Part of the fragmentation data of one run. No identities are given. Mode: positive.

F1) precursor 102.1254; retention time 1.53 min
m [5-25%]: [95.057]
vs [>60%]: [102.127]

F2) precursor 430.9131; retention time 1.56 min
m [5-25%]: [133.961 150.023 157.083 188.004 191.859 216.044 266.161]
s [25-60%]: [191.142 311.164]
vs [>60%]: [149.022]

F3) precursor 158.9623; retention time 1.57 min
m [5-25%]: [128.058 129.056 131.972]
s [25-60%]: [95.047 115.053 117.058 117.069]
vs [>60%]: [130.064 143.072 144.079]

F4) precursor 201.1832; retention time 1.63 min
m [5-25%]: [95.971 100.931 100.967 105.067 113.963 115.977 128.947 141.956 144.957]
vs [>60%]: [97.967]

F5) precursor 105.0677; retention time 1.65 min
vs [>60%]: [103.052]

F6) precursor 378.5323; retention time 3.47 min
s [25-60%]: [110.069 120.080 129.100 136.075 196.060 241.072 337.035 341.683]
vs [>60%]: [244.167 375.131]

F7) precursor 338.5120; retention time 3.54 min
m [5-25%]: [120.079 130.084 143.117 147.075 147.112 226.127 244.129 244.164]
s [25-60%]: [129.100]
vs [>60%]: [110.069]

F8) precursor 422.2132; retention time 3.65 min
s [25-60%]: [127.146 129.101 157.133 171.114 211.141 314.168 417.208 422.218]
vs [>60%]: [149.022 338.848]

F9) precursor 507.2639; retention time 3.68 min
w [<5%]: [498.768]
m [5-25%]: [110.069 129.100 203.102 217.118 244.166 314.172 351.192 504.243]
vs [>60%]: [507.266]

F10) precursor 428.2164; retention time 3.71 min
m [5-25%]: [314.170 328.690 356.179 380.672 423.215 428.217]
s [25-60%]: [217.118 380.172 422.882]
vs [>60%]: [422.214]

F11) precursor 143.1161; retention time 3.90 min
m [5-25%]: [95.047 98.954 104.059 116.059 119.047 127.053]
s [25-60%]: [117.056 129.044]
vs [>60%]: [115.053 128.048]

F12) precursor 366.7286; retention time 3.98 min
m [5-25%]: [130.063 169.133 183.149 226.155 253.999]
s [25-60%]: [110.069 120.079 201.123 230.113]
vs [>60%]: [129.101]

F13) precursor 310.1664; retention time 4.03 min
m [5-25%]: [245.129 251.121 279.116]
s [25-60%]: [120.080 129.101 147.111 217.134 308.101]
vs [>60%]: [104.051 244.165]

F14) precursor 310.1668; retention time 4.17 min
m [5-25%]: [120.079 129.101 130.085 147.112 217.134 226.154 245.129 245.169]
vs [>60%]: [104.051 244.165]

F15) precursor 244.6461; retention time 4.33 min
m [5-25%]: [97.073 110.069 123.099 144.080 201.186 217.136]
s [25-60%]: [105.067 106.072]
vs [>60%]: [120.079 154.072]

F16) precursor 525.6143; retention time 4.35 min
m [5-25%]: [200.139 230.112 244.128 245.130 341.216 451.243 523.287]
s [25-60%]: [213.123 314.171]
vs [>60%]: [525.615]

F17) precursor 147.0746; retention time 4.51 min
m [5-25%]: [108.950 145.085]
s [25-60%]: [103.053 116.057 117.068 142.064]
vs [>60%]: [115.054 117.056 143.071 144.078]

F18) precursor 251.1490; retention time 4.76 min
m [5-25%]: [142.067 170.060]
s [25-60%]: [98.059 103.052 111.072 144.081 178.136]
vs [>60%]: [105.069 110.069 120.080]

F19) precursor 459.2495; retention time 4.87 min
w [<5%]: [99.090 410.295 429.308 441.318]
m [5-25%]: [367.270 409.291 428.305]
vs [>60%]: [427.302]

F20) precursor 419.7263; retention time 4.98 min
m [5-25%]: [155.080 183.149 213.087 217.133 245.128 252.134 365.218 399.203]
s [25-60%]: [337.223]
vs [>60%]: [230.113]

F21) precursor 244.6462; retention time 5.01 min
m [5-25%]: [120.079 141.101 154.074 169.134 199.071 216.076]
s [25-60%]: [172.087 197.128 198.065]
vs [>60%]: [243.087]

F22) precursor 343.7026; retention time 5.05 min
m [5-25%]: [112.085 120.079 156.094 169.108 197.103 230.158 311.183]
s [25-60%]: [142.096 214.130]
vs [>60%]: [229.155]

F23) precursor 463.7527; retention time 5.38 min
w [<5%]: [217.133 342.181]
m [5-25%]: [116.069 120.080 169.133 197.128 246.115 441.249 455.264]
vs [>60%]: [245.113]

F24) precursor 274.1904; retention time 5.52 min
m [5-25%]: [129.103]
s [25-60%]: [105.068 120.077 127.083 167.061 199.089 207.092 227.111 229.098]
vs [>60%]: [144.079]

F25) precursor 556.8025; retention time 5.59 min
m [5-25%]: [116.069 136.074 215.138 231.117 235.144 263.139 332.145 365.218]
s [25-60%]: [430.718]
vs [>60%]: [230.113]

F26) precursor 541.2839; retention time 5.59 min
s [25-60%]: [171.148 199.143 229.155 230.112 488.741]
vs [>60%]: [215.138 244.129 302.135 328.223 488.242]

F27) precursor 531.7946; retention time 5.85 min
m [5-25%]: [116.069 183.113 216.141 229.155 418.241 427.247]
s [25-60%]: [417.740 426.746]
vs [>60%]: [215.139 326.207]

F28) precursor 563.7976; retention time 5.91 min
m [5-25%]: [116.069 213.124 215.139 229.154 231.116 261.161 289.154 337.224 365.218]
vs [>60%]: [230.114]

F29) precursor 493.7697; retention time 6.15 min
m [5-25%]: [136.075 155.080 183.149 217.133 245.128 260.183 316.224 330.221 337.224]
vs [>60%]: [116.069]

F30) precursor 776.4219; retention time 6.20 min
m [5-25%]: [215.139 230.113 246.117 326.207 474.279 583.325 726.422]
s [25-60%]: [473.276 725.420]
vs [>60%]: [245.113]

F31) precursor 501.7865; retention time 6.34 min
m [5-25%]: [163.071 185.165 217.134 230.158 245.129 399.203]
s [25-60%]: [136.074 213.159 383.229]
vs [>60%]: [229.154]

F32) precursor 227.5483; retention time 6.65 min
m [5-25%]: [99.011 113.027 161.070 165.052 183.058]
s [25-60%]: [95.060 114.036 120.043 178.030]
vs [>60%]: [190.032]

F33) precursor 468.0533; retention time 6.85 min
m [5-25%]: [135.091 172.112 183.058 190.032 199.037 224.020 228.033 230.113]
vs [>60%]: [227.030 468.054]

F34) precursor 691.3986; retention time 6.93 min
m [5-25%]: [120.078 183.149 215.138 227.101 244.128]
s [25-60%]: [211.143 229.155 344.179 583.322]
vs [>60%]: [689.295]

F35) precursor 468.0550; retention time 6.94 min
m [5-25%]: [102.065 110.069 116.069 133.086 229.155 262.119]
s [25-60%]: [190.031 227.029 468.053]
vs [>60%]: [267.147]

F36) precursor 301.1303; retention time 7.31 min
m [5-25%]: [105.068 120.045 129.063 130.049 144.042 173.869 257.249]
s [25-60%]: [145.082]
vs [>60%]: [144.080 301.132]

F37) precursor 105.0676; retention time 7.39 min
m [5-25%]: [95.045 96.049 102.042]
s [25-60%]: [105.068]
vs [>60%]: [103.053]

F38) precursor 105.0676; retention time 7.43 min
m [5-25%]: [101.076 102.041]
s [25-60%]: [96.050]
vs [>60%]: [95.047 103.052 105.069]

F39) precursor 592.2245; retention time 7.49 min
m [5-25%]: [129.100 547.110]
s [25-60%]: [147.113 190.032 295.058 583.224 583.724 584.221]
vs [>60%]: [244.166 592.225]

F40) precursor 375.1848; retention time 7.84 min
w [<5%]: [143.072]
m [5-25%]: [145.083 233.115 375.185]
s [25-60%]: [232.111]
vs [>60%]: [144.079]

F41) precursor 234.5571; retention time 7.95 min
m [5-25%]: [95.059 101.004 114.035 138.036 161.071 178.033 180.047 183.060]
s [25-60%]: [120.043]
vs [>60%]: [190.032]

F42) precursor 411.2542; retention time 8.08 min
m [5-25%]: [145.083 269.182]
s [25-60%]: [125.106 268.180]
vs [>60%]: [144.079 411.253]

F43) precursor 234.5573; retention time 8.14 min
m [5-25%]: [95.059 105.067 165.049 173.071 183.059 191.035]
s [25-60%]: [114.036 120.042 178.033]
vs [>60%]: [190.032]

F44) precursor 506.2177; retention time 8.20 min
s [25-60%]: [133.085 190.032 211.144 287.074 295.057 392.144 506.216]
vs [>60%]: [116.069 183.149 448.684]

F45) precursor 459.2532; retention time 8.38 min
w [<5%]: [95.059 143.073]
m [5-25%]: [145.082 174.110 317.185]
s [25-60%]: [173.107 316.180]
vs [>60%]: [144.080 459.255]

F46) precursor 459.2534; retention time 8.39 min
m [5-25%]: [145.081 174.110 317.183]
vs [>60%]: [144.079 173.107 316.181 459.253]

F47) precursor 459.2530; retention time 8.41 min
w [<5%]: [318.189]
m [5-25%]: [145.083 174.112 317.184]
s [25-60%]: [173.107]
vs [>60%]: [144.079 316.180 459.254]

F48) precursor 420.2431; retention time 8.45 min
w [<5%]: [119.084 279.176 282.195]
m [5-25%]: [105.068 145.082 149.022 278.173]
vs [>60%]: [144.080 277.170 420.243]

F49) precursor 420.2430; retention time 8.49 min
w [<5%]: [117.068 185.076 279.177]
m [5-25%]: [105.068 145.083 149.023 278.172]
vs [>60%]: [144.079 277.169 420.244]

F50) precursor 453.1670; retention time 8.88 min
m [5-25%]: [102.064 128.104 133.084 158.092 190.031 280.265 342.175 379.105]
s [25-60%]: [144.080]
vs [>60%]: [453.167]

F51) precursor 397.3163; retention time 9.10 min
s [25-60%]: [133.085 191.025 213.157 226.064 239.210 253.998 257.199 273.990]
vs [>60%]: [144.080 157.082]

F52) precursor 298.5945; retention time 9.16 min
w [<5%]: [114.035 118.030 120.042 155.060 178.032]
m [5-25%]: [117.068 143.072 145.083 190.032]
vs [>60%]: [144.080]

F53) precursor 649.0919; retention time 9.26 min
m [5-25%]: [102.065 191.128]
s [25-60%]: [103.074 124.079 131.087 177.113 560.378 561.380 649.093]
vs [>60%]: [133.085]

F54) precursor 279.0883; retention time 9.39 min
m [5-25%]: [95.058 106.071 114.035 120.044 148.074 183.057 222.095 279.089]
vs [>60%]: [105.068 190.032]

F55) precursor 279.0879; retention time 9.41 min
m [5-25%]: [95.059 106.072 114.035 148.074 183.058 222.094 263.120 279.089]
s [25-60%]: [190.032]
vs [>60%]: [105.068]

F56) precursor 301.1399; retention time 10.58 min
s [25-60%]: [98.009 121.037 126.956 142.119 184.888 190.867 239.910]
vs [>60%]: [95.084 298.211 301.140]

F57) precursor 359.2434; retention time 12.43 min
m [5-25%]: [109.099 208.997 241.127 243.019]
s [25-60%]: [95.083 239.237 240.129 313.271 359.246]
vs [>60%]: [241.021]

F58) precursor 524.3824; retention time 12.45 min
m [5-25%]: [141.112 239.237 241.023 241.126 358.246 359.744 360.745]
s [25-60%]: [240.130 360.243]
vs [>60%]: [359.245]

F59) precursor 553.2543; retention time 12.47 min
w [<5%]: [133.063 134.068 263.128 264.132 419.183 420.184 532.277]
m [5-25%]: [120.088]
s [25-60%]: [119.084]
vs [>60%]: [553.256]

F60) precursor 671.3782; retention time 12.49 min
w [<5%]: [113.089 120.087 133.064 532.279]
m [5-25%]: [98.070 112.085 119.084 142.114 531.272]
vs [>60%]: [141.112]

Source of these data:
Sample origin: Xenorhabdus
MS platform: impact
Preparation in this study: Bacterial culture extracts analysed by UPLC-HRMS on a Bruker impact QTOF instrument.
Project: Xenorhabdus Photorhabdus GoetheUni
